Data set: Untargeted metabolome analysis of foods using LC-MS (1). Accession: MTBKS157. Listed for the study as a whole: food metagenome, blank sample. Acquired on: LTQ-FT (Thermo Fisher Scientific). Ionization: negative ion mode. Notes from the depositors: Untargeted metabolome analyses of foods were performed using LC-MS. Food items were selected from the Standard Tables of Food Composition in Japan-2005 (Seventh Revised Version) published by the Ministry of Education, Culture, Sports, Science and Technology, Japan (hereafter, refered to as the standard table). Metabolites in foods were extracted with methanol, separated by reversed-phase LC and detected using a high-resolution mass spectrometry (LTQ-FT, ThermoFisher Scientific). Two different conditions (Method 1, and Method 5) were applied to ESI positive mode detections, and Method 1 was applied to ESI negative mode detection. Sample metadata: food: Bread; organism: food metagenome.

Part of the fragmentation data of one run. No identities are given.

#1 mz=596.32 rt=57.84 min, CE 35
(357.25 34)
(447.30 117)
(532.31 878)
(534.60 50)
(535.42 290)
(536.49 495)
(550.17 999)
(559.84 79)
(578.21 48)
(579.75 47)

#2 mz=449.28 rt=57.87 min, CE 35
(311.27 103)
(312.28 75)
(329.35 95)
(330.38 71)
(403.17 999)
(404.23 932)
(413.61 17)
(414.23 19)
(415.32 10)
(431.55 32)

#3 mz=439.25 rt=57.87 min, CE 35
(311.35 688)
(329.33 599)
(343.41 140)
(349.08 151)
(351.30 133)
(393.02 166)
(398.94 197)
(401.27 189)
(403.21 999)
(421.31 240)

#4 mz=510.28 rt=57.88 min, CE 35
(183.21 20)
(214.22 14)
(281.25 14)
(295.32 57)
(313.36 999)
(449.34 27)
(474.16 13)

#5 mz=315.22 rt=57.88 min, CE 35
(171.14 50)
(183.08 58)
(185.11 30)
(209.18 56)
(211.17 705)
(229.24 999)
(277.11 34)
(279.28 189)
(295.23 38)
(297.23 353)

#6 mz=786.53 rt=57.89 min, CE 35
(281.37 30)
(283.29 79)
(415.33 27)
(416.64 27)
(417.33 67)
(419.39 115)
(420.32 48)
(437.28 36)
(699.44 999)
(700.47 761)

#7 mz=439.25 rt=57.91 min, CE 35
(262.92 141)
(311.39 264)
(329.32 605)
(371.16 135)
(374.98 129)
(393.32 541)
(395.01 251)
(403.20 999)
(424.85 142)
(429.20 134)

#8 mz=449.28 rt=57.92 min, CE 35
(311.32 64)
(312.36 108)
(329.32 56)
(330.37 61)
(355.04 12)
(403.16 783)
(404.22 999)
(414.18 65)
(431.40 20)
(432.31 22)

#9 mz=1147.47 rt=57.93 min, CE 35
(739.13 16)
(824.36 60)
(854.41 34)
(952.40 180)
(982.31 746)
(1099.40 241)
(1111.41 31)
(1117.39 207)
(1129.34 999)
(1130.31 19)

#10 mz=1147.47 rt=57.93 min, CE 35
(952.35 158)
(953.30 166)
(982.33 738)
(983.36 539)
(1099.33 179)
(1100.37 253)
(1117.31 212)
(1118.44 170)
(1129.40 961)
(1130.42 999)

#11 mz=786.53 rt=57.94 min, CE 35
(279.38 30)
(281.32 35)
(283.16 56)
(415.27 34)
(417.31 66)
(418.26 31)
(419.32 155)
(420.31 39)
(699.47 999)
(700.44 573)

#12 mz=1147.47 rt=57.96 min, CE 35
(739.34 18)
(824.43 46)
(854.26 28)
(952.33 181)
(982.33 666)
(1099.40 223)
(1111.49 22)
(1117.44 256)
(1129.35 999)
(1130.41 25)

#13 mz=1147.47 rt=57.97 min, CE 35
(952.39 184)
(953.29 71)
(982.33 759)
(983.36 317)
(1099.41 184)
(1100.35 136)
(1117.33 234)
(1118.47 140)
(1129.36 999)
(1130.42 568)

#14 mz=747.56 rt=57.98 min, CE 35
(687.60 999)
(688.70 13)

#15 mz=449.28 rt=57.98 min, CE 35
(311.30 98)
(312.26 78)
(329.21 48)
(330.41 113)
(402.58 33)
(403.37 328)
(404.20 999)
(414.17 122)
(431.29 33)
(432.36 36)

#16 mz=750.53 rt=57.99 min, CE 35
(255.27 18)
(689.80 209)
(690.48 999)
(719.61 11)

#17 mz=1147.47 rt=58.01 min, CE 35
(739.29 14)
(824.40 67)
(854.33 28)
(952.32 201)
(982.29 752)
(1099.35 250)
(1100.24 15)
(1111.44 39)
(1117.35 225)
(1129.35 999)

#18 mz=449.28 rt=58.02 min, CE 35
(311.34 114)
(329.33 106)
(403.19 999)
(412.25 12)
(413.22 19)
(414.23 18)

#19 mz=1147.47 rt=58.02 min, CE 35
(952.35 197)
(953.48 158)
(982.40 716)
(983.43 471)
(1099.39 150)
(1100.32 210)
(1117.38 197)
(1118.49 178)
(1129.43 999)
(1130.36 832)

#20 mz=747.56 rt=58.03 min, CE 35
(687.67 999)

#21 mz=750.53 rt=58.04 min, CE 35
(255.47 11)
(661.63 11)
(688.76 26)
(689.79 145)
(690.59 999)

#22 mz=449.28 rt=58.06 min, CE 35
(311.30 68)
(329.39 97)
(403.13 999)
(414.14 29)
(431.28 19)

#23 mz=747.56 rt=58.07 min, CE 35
(687.58 999)

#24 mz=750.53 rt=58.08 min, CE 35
(688.02 10)
(690.38 999)
(696.49 10)

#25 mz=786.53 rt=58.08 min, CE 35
(283.29 73)
(284.44 38)
(415.27 30)
(417.18 87)
(418.26 31)
(419.29 165)
(420.43 35)
(437.31 38)
(699.42 999)
(700.42 621)

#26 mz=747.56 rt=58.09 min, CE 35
(687.59 134)
(688.58 999)
(702.17 17)
(712.17 14)
(725.18 16)

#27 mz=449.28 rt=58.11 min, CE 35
(311.28 76)
(329.30 110)
(402.59 39)
(403.24 999)
(414.11 24)

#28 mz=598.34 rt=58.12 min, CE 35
(467.34 33)
(538.32 999)
(552.34 57)

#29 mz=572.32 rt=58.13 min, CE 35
(343.25 15)
(512.41 999)
(513.17 19)
(554.42 15)

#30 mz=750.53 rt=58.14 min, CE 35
(256.52 14)
(392.35 13)
(690.07 91)
(690.86 236)
(691.63 999)
(705.50 14)
(708.56 16)
(715.18 13)
(733.37 17)
(750.54 18)

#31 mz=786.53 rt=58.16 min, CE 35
(279.35 16)
(281.32 40)
(283.26 49)
(415.29 32)
(417.40 61)
(419.31 126)
(435.35 13)
(437.29 25)
(698.92 70)
(699.57 999)

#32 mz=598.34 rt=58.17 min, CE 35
(467.50 32)
(538.31 999)
(539.37 10)
(552.28 77)

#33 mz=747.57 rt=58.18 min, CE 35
(553.61 13)
(661.42 19)
(688.51 999)
(701.70 13)
(710.43 10)
(712.39 14)
(730.49 11)

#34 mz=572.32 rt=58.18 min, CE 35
(343.25 14)
(468.61 12)
(512.44 999)
(533.90 15)
(536.55 12)
(554.51 12)

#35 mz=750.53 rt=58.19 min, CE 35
(292.93 24)
(559.19 24)
(593.31 26)
(690.00 45)
(690.82 173)
(691.56 999)
(705.26 39)
(708.20 49)
(732.67 21)
(733.50 19)

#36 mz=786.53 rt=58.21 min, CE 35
(279.41 18)
(281.33 40)
(283.34 77)
(415.35 43)
(417.24 51)
(419.40 151)
(435.33 18)
(437.40 33)
(698.35 13)
(699.53 999)

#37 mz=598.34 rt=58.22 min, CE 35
(467.43 36)
(538.30 999)
(552.22 55)

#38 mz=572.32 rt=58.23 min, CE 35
(468.34 28)
(512.36 999)
(513.22 18)

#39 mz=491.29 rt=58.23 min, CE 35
(171.11 57)
(201.18 51)
(293.31 204)
(311.30 157)
(329.37 999)
(330.38 74)
(454.19 114)
(455.25 163)
(456.22 204)
(473.37 135)

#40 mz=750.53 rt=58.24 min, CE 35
(255.26 17)
(649.16 36)
(690.54 345)
(691.54 999)
(692.63 25)
(705.52 42)
(706.28 25)
(708.57 43)
(713.30 18)
(715.14 48)

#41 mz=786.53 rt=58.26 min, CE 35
(279.33 23)
(281.33 32)
(283.42 46)
(415.30 40)
(417.34 75)
(419.33 102)
(435.32 15)
(437.28 31)
(699.42 999)

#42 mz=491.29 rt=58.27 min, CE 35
(171.16 68)
(201.08 48)
(293.29 343)
(311.30 257)
(329.27 999)
(445.22 113)
(454.30 132)
(455.25 141)
(456.26 264)
(473.28 210)

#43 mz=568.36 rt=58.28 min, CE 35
(306.25 11)
(493.54 13)
(508.36 999)
(521.77 10)
(530.06 32)
(532.01 55)
(533.16 19)
(537.90 12)
(550.35 22)
(551.27 14)

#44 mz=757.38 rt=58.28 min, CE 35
(427.32 781)
(625.25 682)
(632.66 539)
(661.12 776)
(665.00 566)
(713.53 485)
(721.12 649)
(727.18 683)
(738.21 619)
(739.69 999)

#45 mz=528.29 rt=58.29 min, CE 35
(468.37 999)
(492.21 66)
(509.97 17)

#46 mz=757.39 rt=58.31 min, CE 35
(290.17 170)
(328.32 143)
(462.19 165)
(491.58 171)
(657.44 141)
(673.43 236)
(718.89 196)
(726.76 336)
(735.44 346)
(739.05 999)

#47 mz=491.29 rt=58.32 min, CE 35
(171.18 125)
(201.26 53)
(293.33 249)
(311.35 105)
(329.29 999)
(335.27 43)
(454.20 123)
(455.14 220)
(456.24 290)
(473.40 175)

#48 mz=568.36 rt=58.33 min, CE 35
(476.98 14)
(508.34 999)
(512.26 10)
(514.29 11)
(524.02 16)
(532.05 89)

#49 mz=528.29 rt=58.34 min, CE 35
(434.27 10)
(447.86 12)
(453.98 13)
(468.37 999)
(469.64 12)
(474.28 15)
(489.98 33)
(492.09 44)
(509.90 15)
(510.71 23)

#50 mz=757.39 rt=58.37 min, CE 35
(385.34 316)
(536.12 644)
(581.20 999)
(609.66 406)
(640.40 793)
(646.55 331)
(669.40 746)
(689.62 361)
(697.56 541)
(711.75 674)

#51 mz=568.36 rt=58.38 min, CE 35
(283.26 11)
(487.94 19)
(494.37 14)
(508.42 999)
(521.85 12)
(529.77 30)
(532.15 94)
(549.73 14)

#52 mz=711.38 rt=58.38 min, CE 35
(295.55 26)
(313.35 999)
(354.92 22)
(397.13 54)
(415.20 601)
(529.40 28)
(659.62 40)
(660.85 22)
(661.85 33)
(692.31 22)

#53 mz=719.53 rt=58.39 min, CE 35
(281.26 22)
(330.72 17)
(617.05 17)
(659.63 999)
(683.31 29)
(700.96 17)

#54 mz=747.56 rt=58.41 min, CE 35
(313.40 24)
(415.30 12)
(687.63 999)
(711.27 33)

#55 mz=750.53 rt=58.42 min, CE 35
(255.30 16)
(690.40 999)

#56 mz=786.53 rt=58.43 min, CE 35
(281.58 50)
(283.43 45)
(415.32 53)
(417.08 83)
(418.09 56)
(419.30 158)
(420.34 47)
(437.28 42)
(699.46 999)
(700.43 852)

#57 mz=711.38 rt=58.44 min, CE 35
(313.27 999)
(397.22 59)
(415.18 782)
(416.01 66)
(423.48 150)
(660.46 221)
(665.14 141)
(674.91 203)
(693.48 143)
(694.30 47)

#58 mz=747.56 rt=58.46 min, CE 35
(687.56 999)
(711.32 49)

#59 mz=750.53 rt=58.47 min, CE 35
(687.72 12)
(688.80 20)
(690.37 999)
(691.77 13)

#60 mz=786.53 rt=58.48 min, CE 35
(279.37 31)
(281.40 38)
(283.27 103)
(417.29 92)
(418.45 43)
(419.35 110)
(420.27 68)
(437.31 47)
(699.46 999)
(700.52 906)

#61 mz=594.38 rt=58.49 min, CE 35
(445.43 11)
(507.23 12)
(514.98 15)
(534.44 999)
(548.30 28)
(549.88 15)
(558.07 23)
(575.96 27)
(576.98 19)
(594.61 12)

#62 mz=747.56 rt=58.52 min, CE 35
(687.61 999)
(711.32 32)

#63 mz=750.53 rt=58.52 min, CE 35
(227.46 10)
(255.40 13)
(689.86 233)
(690.52 999)

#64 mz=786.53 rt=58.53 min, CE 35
(281.31 40)
(283.42 60)
(415.28 65)
(416.89 74)
(418.66 58)
(419.30 146)
(420.40 65)
(437.29 52)
(699.48 999)
(700.41 898)

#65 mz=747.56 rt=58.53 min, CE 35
(568.44 18)
(688.57 999)
(714.38 11)

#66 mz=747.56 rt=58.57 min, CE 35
(535.62 15)
(661.05 14)
(687.80 200)
(688.69 999)
(704.86 15)
(708.42 12)
(712.53 13)
(733.50 11)

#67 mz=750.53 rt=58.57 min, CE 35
(463.45 22)
(593.45 58)
(637.31 22)
(668.78 18)
(684.95 21)
(690.42 199)
(691.48 999)
(705.37 32)
(708.34 51)
(733.49 15)

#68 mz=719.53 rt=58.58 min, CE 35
(311.17 12)
(337.16 12)
(461.29 12)
(464.41 13)
(475.09 17)
(599.46 16)
(659.62 999)
(682.94 17)
(683.84 26)
(701.23 34)

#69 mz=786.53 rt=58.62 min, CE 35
(279.33 17)
(281.36 36)
(283.35 62)
(415.29 30)
(417.34 82)
(419.34 123)
(435.37 21)
(437.32 22)
(699.45 999)

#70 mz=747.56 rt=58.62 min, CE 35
(362.27 33)
(568.48 15)
(688.16 433)
(688.76 999)
(712.27 10)
(731.25 11)
(734.17 26)

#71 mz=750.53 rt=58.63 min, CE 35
(227.21 14)
(255.23 15)
(593.38 31)
(651.51 17)
(664.50 15)
(690.51 285)
(691.47 999)
(705.36 89)
(707.55 20)
(708.34 100)

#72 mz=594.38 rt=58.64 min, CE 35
(337.48 25)
(399.56 13)
(534.37 999)
(548.14 16)
(556.16 10)
(557.61 16)
(576.11 28)

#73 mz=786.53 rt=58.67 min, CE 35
(279.38 18)
(281.39 61)
(283.42 40)
(415.31 38)
(417.25 86)
(419.33 108)
(435.38 11)
(437.23 26)
(699.41 999)

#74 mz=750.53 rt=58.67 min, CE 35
(255.10 26)
(256.27 15)
(481.48 12)
(593.40 31)
(644.49 14)
(666.43 11)
(691.37 999)
(705.42 93)
(708.34 91)
(734.00 28)

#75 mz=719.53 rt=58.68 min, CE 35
(330.21 13)
(521.19 13)
(565.28 19)
(587.34 19)
(659.56 999)
(662.45 31)
(683.03 25)
(700.52 65)
(701.44 18)
(710.99 18)

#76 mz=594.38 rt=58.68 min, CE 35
(438.35 10)
(457.31 11)
(504.54 12)
(534.36 999)
(548.15 34)
(557.46 18)
(558.34 24)
(575.97 28)

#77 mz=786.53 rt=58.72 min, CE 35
(279.29 30)
(281.27 37)
(283.30 63)
(415.32 23)
(417.29 81)
(419.34 138)
(435.30 14)
(437.29 28)
(699.43 999)

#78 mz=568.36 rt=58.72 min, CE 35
(413.70 11)
(508.37 999)
(529.97 31)
(532.05 54)
(550.16 14)

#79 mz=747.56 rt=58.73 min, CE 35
(230.18 22)
(649.15 19)
(659.52 19)
(662.85 17)
(667.09 40)
(678.41 19)
(688.76 57)
(689.67 999)
(703.18 91)
(731.40 45)

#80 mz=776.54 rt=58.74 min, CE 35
(409.21 24)
(488.32 23)
(489.15 84)
(526.38 31)
(596.53 49)
(688.41 28)
(689.53 33)
(702.36 45)
(716.46 999)
(745.46 50)

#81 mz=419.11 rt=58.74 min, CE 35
(164.94 311)
(253.15 323)
(255.16 310)
(273.16 999)
(285.17 386)
(299.20 271)
(325.12 823)
(373.23 165)
(375.17 305)
(381.13 173)

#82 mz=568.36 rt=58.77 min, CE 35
(205.01 11)
(496.04 26)
(508.34 999)
(530.00 44)
(532.19 71)
(550.57 23)

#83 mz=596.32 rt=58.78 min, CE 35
(490.20 13)
(532.63 10)
(535.33 171)
(536.37 999)
(560.06 17)
(577.66 29)

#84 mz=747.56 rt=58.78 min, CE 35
(565.37 17)
(605.61 33)
(653.48 26)
(659.17 16)
(662.33 18)
(687.63 29)
(688.96 423)
(689.71 999)
(694.85 29)
(713.95 18)

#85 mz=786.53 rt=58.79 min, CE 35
(281.33 38)
(282.41 37)
(283.33 46)
(284.22 47)
(416.27 53)
(419.36 126)
(420.27 65)
(699.75 200)
(700.49 999)
(701.49 400)

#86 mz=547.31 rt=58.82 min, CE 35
(253.17 999)
(293.20 29)
(302.79 25)
(311.30 570)
(391.29 32)
(501.76 26)
(509.15 30)
(511.05 87)
(512.21 40)
(529.01 82)

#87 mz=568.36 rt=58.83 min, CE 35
(329.10 13)
(351.82 13)
(495.87 13)
(508.45 999)
(532.00 50)
(533.19 21)
(550.06 23)

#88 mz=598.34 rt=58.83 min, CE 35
(467.24 57)
(538.31 999)
(552.33 71)
(562.13 21)
(580.42 19)

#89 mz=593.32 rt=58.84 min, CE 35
(453.79 93)
(466.63 124)
(475.33 106)
(519.36 129)
(521.24 107)
(533.29 123)
(547.32 999)
(557.13 419)
(557.82 205)
(574.67 719)

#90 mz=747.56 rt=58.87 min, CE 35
(687.58 999)

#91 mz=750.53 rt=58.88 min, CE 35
(255.25 18)
(688.76 14)
(689.78 192)
(690.49 999)

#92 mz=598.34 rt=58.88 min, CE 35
(467.42 33)
(537.35 41)
(538.37 999)
(539.40 11)
(552.41 51)

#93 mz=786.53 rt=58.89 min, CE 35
(279.24 41)
(281.29 31)
(283.06 82)
(417.24 118)
(418.77 49)
(419.45 124)
(420.41 51)
(437.35 52)
(699.39 999)
(700.51 849)

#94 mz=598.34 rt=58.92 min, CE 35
(467.29 17)
(538.32 999)
(552.35 45)

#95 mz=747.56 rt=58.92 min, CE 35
(687.56 999)

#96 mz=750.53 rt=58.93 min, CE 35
(690.34 999)
(691.18 29)

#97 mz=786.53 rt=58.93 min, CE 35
(279.13 31)
(283.37 57)
(284.36 32)
(415.28 43)
(417.26 83)
(419.35 140)
(420.37 51)
(436.70 33)
(699.43 999)
(700.46 805)

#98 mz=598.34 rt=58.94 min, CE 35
(467.44 24)
(538.38 999)
(539.35 348)
(552.30 59)
(553.42 20)

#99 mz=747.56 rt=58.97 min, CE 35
(687.58 999)
(711.31 12)

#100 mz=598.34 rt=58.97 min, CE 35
(467.33 28)
(538.36 999)
(539.36 265)
(552.52 39)
(553.41 10)
